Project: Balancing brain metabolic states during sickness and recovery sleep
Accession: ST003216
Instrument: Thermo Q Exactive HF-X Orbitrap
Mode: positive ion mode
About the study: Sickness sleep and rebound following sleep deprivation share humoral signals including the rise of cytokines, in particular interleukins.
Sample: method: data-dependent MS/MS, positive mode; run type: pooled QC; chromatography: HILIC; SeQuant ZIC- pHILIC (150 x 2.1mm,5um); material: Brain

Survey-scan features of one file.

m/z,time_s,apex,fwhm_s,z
826.562,98,7.2e5,13,-
481.311,98,7.1e5,11,-
109.065,98,6.4e5,15,-
520.332,98,6.0e5,5,-
188.128,98,5.2e5,7,-
502.292,99,3.6e6,11,1
260.185,99,1.8e6,9,-
580.360,99,1.4e6,10,-
273.253,99,1.0e6,10,-
72.043,99,7.9e5,18,-
216.069,99,7.8e5,4,-
106.065,99,7.0e5,8,-
214.216,99,6.8e5,3,-
744.589,99,6.7e5,6,-
207.124,99,6.6e5,17,-
119.075,99,6.3e5,11,-
436.342,99,6.0e5,7,-
636.385,99,5.6e5,4,-
137.096,99,5.1e5,15,-
211.169,99,4.7e5,14,-
468.441,99,4.5e5,4,-
482.323,99,3.9e6,15,1
230.211,99,3.8e6,12,-
284.310,99,2.2e6,7,-
198.185,99,1.6e6,20,-
361.273,99,9.2e5,22,-
97.065,99,7.0e5,18,-
464.385,99,6.9e5,10,-
230.140,99,4.7e5,15,-
136.112,99,4.4e5,9,-
460.252,100,1.4e6,11,-
200.164,100,1.2e6,12,-
438.297,100,8.6e5,10,-
169.086,100,7.7e5,16,-
314.146,100,6.4e5,9,-
212.164,100,6.1e5,16,-
290.159,100,5.0e5,9,-
553.566,100,5.0e5,4,-
161.096,100,4.3e5,3,-
278.185,100,4.3e5,6,-
480.308,101,2.9e6,11,-
448.341,101,2.7e6,9,-
172.133,101,2.5e6,17,-
123.080,101,1.1e6,12,-
476.306,101,8.7e5,8,-
230.175,101,4.8e5,4,-
344.221,101,3.7e5,6,-
274.201,102,1.3e6,9,-
428.373,102,1.2e6,9,-
186.149,102,1.1e6,17,-
463.145,102,5.4e5,9,-
528.298,102,4.2e5,4,-
581.363,102,4.2e5,8,-
546.355,102,3.6e5,8,-
388.254,103,2.3e6,6,1
155.106,103,9.8e5,12,-
769.670,103,5.6e5,13,-
183.101,103,5.3e5,12,-
468.344,103,5.0e5,6,-
327.008,103,4.4e5,77,-
359.217,103,6.6e6,7,1
432.280,103,1.5e6,8,-
415.227,103,1.3e6,4,-
550.386,103,1.2e6,11,-
327.201,103,1.2e6,6,-
449.345,103,8.8e5,9,-
360.060,103,8.2e5,7,-
260.222,103,7.2e5,10,-
480.344,103,6.0e5,7,-
268.263,103,4.7e5,5,-
163.075,103,4.4e5,9,-
83.049,103,3.8e5,9,-
220.109,104,3.8e6,6,-
568.339,104,3.7e6,9,1
122.096,104,1.9e6,7,-
424.342,104,1.8e6,10,1
253.154,104,8.0e5,12,-
388.091,104,6.3e5,4,-
158.096,104,5.6e5,6,-
344.227,105,3.2e6,6,1
215.164,105,4.5e5,75,-
130.587,105,3.5e5,4,-
157.122,105,3.3e5,6,-
398.326,106,5.4e6,8,1
544.339,106,5.2e6,8,1
256.130,106,2.6e6,5,-
232.190,106,1.3e6,6,-
230.248,106,8.6e5,7,-
158.117,106,8.3e5,7,-
460.345,106,4.8e5,6,-
428.275,106,3.6e5,4,-
420.258,106,6.0e6,7,1
520.339,106,2.7e6,7,1
206.175,106,2.5e6,8,-
283.175,106,2.3e6,4,-
518.321,106,9.4e5,7,-
510.355,106,8.0e5,5,-
216.159,106,6.5e5,5,-
396.310,106,6.2e5,7,-
198.149,106,5.9e5,7,-
394.295,106,5.0e5,4,-
141.091,106,4.6e5,13,-
156.081,106,4.4e5,3,-
140.126,106,4.2e5,4,-
429.376,106,3.6e5,4,-
193.133,106,3.2e5,4,-
300.201,107,3.8e6,5,-
494.323,107,2.3e6,4,1
124.083,107,1.1e6,7,-
292.211,107,8.4e5,7,-
108.081,107,6.9e5,6,-
482.360,107,6.1e5,3,-
144.081,107,5.9e5,8,-
382.294,107,5.7e5,3,-
111.117,107,4.6e5,28,-
282.902,107,4.5e5,5,-
139.075,107,3.7e5,8,-
88.076,108,6.6e6,40,-
370.295,108,3.7e6,4,1
116.107,108,2.6e6,10,-
185.128,108,1.5e6,5,-
104.107,108,1.3e6,17,-
371.326,108,1.0e6,4,-
534.295,108,8.4e5,5,-
96.081,108,6.1e5,10,-
368.279,108,5.4e5,3,-
130.123,108,5.0e5,4,-
410.238,108,4.5e5,5,-
278.160,108,4.0e5,5,-
344.279,109,4.6e6,4,1
156.138,109,4.6e6,13,-
172.133,109,4.3e6,8,-
239.139,109,4.1e6,5,1
256.175,109,3.7e6,4,-
343.295,109,2.9e6,4,-
284.197,109,2.1e6,5,-
402.212,109,2.0e6,4,-
166.097,109,2.0e6,5,-
240.232,109,1.7e6,3,-
238.120,109,1.5e6,4,-
284.207,109,1.1e6,3,-
152.084,109,1.1e6,4,-
385.342,109,9.4e5,5,-
162.058,109,9.0e5,3,-
416.337,109,8.6e5,3,-
144.102,109,7.6e5,4,-
442.352,109,7.0e5,4,-
204.123,109,6.9e5,11,-
186.112,109,6.4e5,4,-
306.190,109,6.1e5,15,-
464.285,109,5.2e5,4,-
127.075,109,4.7e5,9,-
188.092,109,4.2e5,4,-
160.133,109,3.9e5,8,-
538.162,109,3.4e5,11,-
360.201,109,3.3e5,4,-
327.227,109,3.2e5,4,-
310.177,109,2.8e6,3,-
151.096,109,2.2e6,3,-
406.102,109,2.1e6,3,-
202.107,109,1.9e6,3,-
212.149,109,1.9e6,3,-
98.096,109,1.8e6,4,-
361.044,109,1.7e6,2,-
170.117,109,1.6e6,4,-
148.060,109,1.5e6,2,-
168.123,109,1.4e6,2,-
165.113,109,1.3e6,6,-
176.128,109,1.3e6,4,-
356.183,109,1.3e6,3,-
378.071,109,1.3e6,2,-
141.066,109,1.2e6,2,-
158.081,109,1.1e6,2,-
226.107,109,1.1e6,2,-
172.097,109,1.0e6,5,-
188.128,109,8.0e5,2,-
344.206,109,7.1e5,3,-
213.113,109,6.9e5,3,-
134.117,109,6.7e5,3,-
144.065,109,6.1e5,3,-
314.180,109,5.7e5,4,-
160.097,109,5.6e5,3,-
126.055,109,5.4e5,4,-
257.149,109,4.9e5,3,-
262.165,109,4.6e5,4,-
89.060,109,3.5e5,8,-
147.080,109,3.5e5,8,-
222.052,110,3.3e6,11,-
248.222,110,2.8e6,6,-
232.154,110,1.3e6,5,-
139.050,110,9.0e5,3,-
204.053,111,1.9e6,4,-
101.071,111,1.1e6,13,-
369.351,111,1.0e6,8,1
537.165,111,4.0e5,16,-
194.117,112,1.4e6,11,-
212.089,112,8.0e5,4,-
284.332,112,6.9e5,7,-
212.070,112,6.8e5,8,-
106.086,112,6.4e5,7,-
